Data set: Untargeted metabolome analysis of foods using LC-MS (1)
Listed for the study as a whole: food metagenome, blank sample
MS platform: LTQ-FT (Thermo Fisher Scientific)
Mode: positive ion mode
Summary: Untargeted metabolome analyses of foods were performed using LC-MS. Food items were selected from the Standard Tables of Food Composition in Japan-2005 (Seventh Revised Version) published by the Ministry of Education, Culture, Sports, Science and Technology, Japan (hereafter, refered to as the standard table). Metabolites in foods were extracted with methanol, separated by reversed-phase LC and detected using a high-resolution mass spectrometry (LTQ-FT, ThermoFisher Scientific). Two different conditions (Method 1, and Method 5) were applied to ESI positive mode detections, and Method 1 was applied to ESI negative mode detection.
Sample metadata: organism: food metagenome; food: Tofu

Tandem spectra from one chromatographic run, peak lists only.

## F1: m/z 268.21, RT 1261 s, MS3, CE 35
212.0850:100 252.0695:8

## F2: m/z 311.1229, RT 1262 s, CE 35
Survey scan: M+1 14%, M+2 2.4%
183.0845:100 182.0092:86 166.0492:18 164.9346:17 295.1212:13 294.1025:5 137.0308:4 136.0490:4

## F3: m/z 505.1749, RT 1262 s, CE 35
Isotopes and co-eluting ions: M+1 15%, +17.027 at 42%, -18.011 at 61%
486.9044:100 376.2706:61 324.2382:39 325.3474:35 426.0525:13 459.0372:10 271.1193:10 462.5089:8 385.1036:6 468.9322:5

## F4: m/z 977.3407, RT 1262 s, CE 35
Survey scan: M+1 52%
866.1319:100 502.9356:61 925.6788:46 645.1479:25 941.4731:16

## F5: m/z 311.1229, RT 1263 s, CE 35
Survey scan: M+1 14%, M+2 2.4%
184.0862:100 182.0550:84 182.9746:58 167.1334:26 296.2435:18 295.1772:18 165.9973:9 291.1188:8 250.0969:6 164.9960:6

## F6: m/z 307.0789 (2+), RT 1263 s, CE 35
462.1671:100 151.9928:52 463.2077:7 268.0851:5 288.9653:5

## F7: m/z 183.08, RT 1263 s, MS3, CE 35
165.9733:100 136.9530:16 165.0948:6 136.0135:4

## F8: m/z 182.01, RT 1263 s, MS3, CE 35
164.9600:100 135.9911:16

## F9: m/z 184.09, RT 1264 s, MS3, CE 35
167.0126:100 137.9832:21 135.9352:6

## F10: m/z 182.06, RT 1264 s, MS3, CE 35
164.9809:100 136.0098:40

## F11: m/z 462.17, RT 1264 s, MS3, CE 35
267.9902:100 135.9846:61 250.1075:43 326.9738:38 348.0932:25 308.4870:19 414.2095:17 181.0270:16 192.9201:15 211.1807:11

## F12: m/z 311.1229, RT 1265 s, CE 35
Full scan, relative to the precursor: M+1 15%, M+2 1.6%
182.9950:100 181.9805:88 166.0733:19 165.0076:19 295.1671:12 294.1788:6 137.0793:4 136.0007:3

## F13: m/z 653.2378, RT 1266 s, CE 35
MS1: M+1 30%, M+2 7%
391.2427:100 636.1118:98 641.2421:71 572.9233:68 311.1669:46 608.9771:45 565.2924:39 637.0984:39 462.6813:31

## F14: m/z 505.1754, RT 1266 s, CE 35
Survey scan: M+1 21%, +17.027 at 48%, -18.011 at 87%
324.8697:100 307.1037:37 346.9492:31

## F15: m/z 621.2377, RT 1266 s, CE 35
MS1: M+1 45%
533.6257:100 474.4178:82 295.1381:40 312.0323:24

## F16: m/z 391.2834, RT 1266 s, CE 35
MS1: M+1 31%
148.8853:100 150.1238:87 278.9606:75 337.9234:44 380.9601:32 279.9666:31 167.8227:30 368.9814:26 258.9249:21 288.9357:17

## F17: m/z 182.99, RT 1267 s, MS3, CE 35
166.0476:100 137.0835:19 164.9990:7 136.2938:4

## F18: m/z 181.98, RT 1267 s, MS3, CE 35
164.9780:100 136.0244:14

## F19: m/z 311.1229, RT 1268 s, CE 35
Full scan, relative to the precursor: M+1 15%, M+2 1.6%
182.0247:100 164.9512:16 294.1815:9 136.0504:4

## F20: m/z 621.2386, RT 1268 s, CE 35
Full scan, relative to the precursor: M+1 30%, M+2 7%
311.1085:100 246.2169:15 528.8951:15 612.2344:11 446.4597:11 321.1194:8 323.3998:5 294.0762:4 520.9034:4

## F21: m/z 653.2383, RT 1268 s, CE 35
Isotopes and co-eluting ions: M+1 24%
492.1969:100 462.1039:91 312.1058:67 484.2260:18 598.6909:16 618.2968:12 311.3019:12

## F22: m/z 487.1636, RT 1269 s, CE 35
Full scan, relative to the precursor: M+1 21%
325.0322:100 468.9300:53 440.6850:34 469.5342:23 441.4556:18 288.7339:18 452.1588:16 271.2010:16 443.2032:15 397.1943:15

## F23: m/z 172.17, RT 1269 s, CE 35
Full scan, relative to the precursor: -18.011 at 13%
130.9328:100 154.0056:48 125.8914:16 127.1072:11 87.9684:7 154.8964:7 109.1158:7 136.1740:5 97.9357:4

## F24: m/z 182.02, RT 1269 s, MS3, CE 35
164.9668:100 136.0041:17

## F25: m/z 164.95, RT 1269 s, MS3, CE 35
146.8964:100 118.9638:26 122.9621:24

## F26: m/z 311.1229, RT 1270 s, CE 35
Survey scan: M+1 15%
181.9982:100 164.9671:19 294.0903:7 136.0027:4

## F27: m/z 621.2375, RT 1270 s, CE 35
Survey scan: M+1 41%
311.2640:100 377.3326:18 602.3411:16 335.7919:14 459.3194:10

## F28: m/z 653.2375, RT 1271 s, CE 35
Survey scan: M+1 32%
255.2460:100 610.0573:82 403.0955:60 517.9289:50 238.9255:31 537.1003:24 618.3967:23 365.0809:22 525.6850:22

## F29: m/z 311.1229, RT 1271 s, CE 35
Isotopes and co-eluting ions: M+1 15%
183.9978:100 181.9898:62 183.0170:54 296.1820:17 165.0948:17 167.0546:14 295.1043:10 166.1371:8 135.9901:6 250.1048:5

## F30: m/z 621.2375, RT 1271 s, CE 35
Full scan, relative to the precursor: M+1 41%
459.4126:100 582.4347:95 464.2895:62 312.0978:51 574.2479:47 370.2775:40 531.9669:24 496.3676:15 430.4260:15 441.0895:12

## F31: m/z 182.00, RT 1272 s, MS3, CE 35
165.0128:100 135.9765:16

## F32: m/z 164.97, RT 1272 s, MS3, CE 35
146.9859:100 123.0022:26 118.9547:14

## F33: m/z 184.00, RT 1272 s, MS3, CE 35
166.9958:100 138.0707:15 136.0434:5

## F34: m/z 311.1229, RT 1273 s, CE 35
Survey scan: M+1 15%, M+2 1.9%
181.9907:100 164.9926:19 294.2264:8 136.0567:4

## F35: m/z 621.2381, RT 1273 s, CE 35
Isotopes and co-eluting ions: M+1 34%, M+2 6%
311.2440:100 586.2198:14 494.9911:12 492.5842:10 556.5715:9 491.0771:8 604.1082:8 427.3953:7 584.6429:7

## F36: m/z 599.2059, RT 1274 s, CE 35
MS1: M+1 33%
562.8588:100 311.1383:97 364.9243:35 460.8307:26 437.1495:20 450.0917:20 579.0333:19 483.1246:16 398.3365:7 274.2524:7

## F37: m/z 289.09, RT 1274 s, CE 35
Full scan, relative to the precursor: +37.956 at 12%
126.9629:100 227.0831:4 189.8163:4 224.8365:4 208.2194:4

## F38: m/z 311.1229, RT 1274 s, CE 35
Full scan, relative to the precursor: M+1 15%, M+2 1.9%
183.9568:100 183.0200:83 182.0592:61 296.2511:17 167.0729:16 166.0860:14 295.0481:13 165.0299:13 136.1213:5 137.0970:3

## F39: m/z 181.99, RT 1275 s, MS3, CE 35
164.9661:100 136.0513:16

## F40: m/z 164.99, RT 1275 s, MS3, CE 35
146.9236:100 119.0109:24 123.0036:21

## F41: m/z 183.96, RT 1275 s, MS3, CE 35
167.1214:100 166.3732:45 135.9733:10 138.1157:9 137.0281:7

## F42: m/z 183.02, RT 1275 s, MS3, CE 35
166.1063:100 165.4418:34 137.0966:15

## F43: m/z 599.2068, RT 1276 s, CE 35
581.7558:100 311.2190:62 580.6177:62 537.3536:49 413.0563:24 365.1281:22 308.2524:21 436.4032:16

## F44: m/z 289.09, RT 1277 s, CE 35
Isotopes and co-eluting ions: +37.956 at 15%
126.9790:100 279.7607:4 170.9433:3

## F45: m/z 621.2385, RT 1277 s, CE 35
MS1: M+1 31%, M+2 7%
585.8646:100 312.1996:30 311.1497:24 611.9117:14 578.2515:12 182.0170:12 292.8456:8 563.3086:8 607.6911:6 560.5468:3

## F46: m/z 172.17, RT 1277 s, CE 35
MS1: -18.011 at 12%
130.8721:100 153.8723:53 130.1373:32 113.0882:12 109.0449:11 98.1217:8 159.9723:3 128.1584:3

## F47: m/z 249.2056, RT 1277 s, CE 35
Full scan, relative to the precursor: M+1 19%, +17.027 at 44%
173.0201:100 231.0002:33 203.0603:19 117.0028:16 174.9540:15 220.8188:7 149.1807:6 100.9777:4 203.9568:4 177.1021:3

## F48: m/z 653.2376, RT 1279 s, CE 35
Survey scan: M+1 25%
524.5753:100 311.2339:55 635.1211:32 527.2532:30 607.1682:17 636.2041:17 461.3495:11

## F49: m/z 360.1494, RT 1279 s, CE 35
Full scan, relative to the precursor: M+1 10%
324.9573:100 342.9839:66 342.3646:27 324.1633:23 288.8878:17 306.8937:13 276.8472:9 213.1388:7 162.9597:5 197.9908:3

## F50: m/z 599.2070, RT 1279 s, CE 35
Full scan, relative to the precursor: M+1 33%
311.1449:100 581.3322:63 553.2404:40 407.0118:36 268.9151:31 494.0569:31 382.3876:29 248.2182:22 435.4001:11

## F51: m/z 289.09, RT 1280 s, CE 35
126.9850:100 271.2296:5 226.9014:3 176.9341:3

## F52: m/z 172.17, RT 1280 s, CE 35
153.8512:100 130.9421:88 151.1199:35 126.0301:28 130.0072:7 155.1233:6 98.0000:5 115.9969:4

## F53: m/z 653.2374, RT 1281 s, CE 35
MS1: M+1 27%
311.2585:100 491.0261:71 634.6856:27 527.1163:20 306.9623:9 635.3974:7

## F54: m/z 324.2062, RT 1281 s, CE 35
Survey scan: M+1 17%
268.2386:100

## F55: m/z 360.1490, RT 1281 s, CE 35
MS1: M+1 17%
324.9804:100 343.0425:94 342.3263:31 307.0270:13 288.8671:13 180.0974:9 197.8685:9 341.3847:8 304.8636:7 280.3286:5

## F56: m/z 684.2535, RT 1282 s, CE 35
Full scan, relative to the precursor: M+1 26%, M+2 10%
486.7195:100 555.1915:72 666.2840:58 604.2535:56 504.8589:45 680.1395:37 646.1181:31 648.0936:26 651.7156:23 355.2589:22

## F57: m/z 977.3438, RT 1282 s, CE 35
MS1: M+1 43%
311.2482:100 941.1483:98 865.2862:56 379.4086:46

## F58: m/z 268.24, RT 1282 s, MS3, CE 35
212.0818:100 252.1301:7

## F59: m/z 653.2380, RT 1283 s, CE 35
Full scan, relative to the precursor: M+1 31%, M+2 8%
607.4770:100 294.2531:85 437.3198:83 477.1266:58 489.1376:28

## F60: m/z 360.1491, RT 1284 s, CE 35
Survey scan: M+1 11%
324.9171:100 342.9682:52 342.2849:23 306.9057:17 288.9356:11 324.1186:4 341.1551:4 162.8693:3
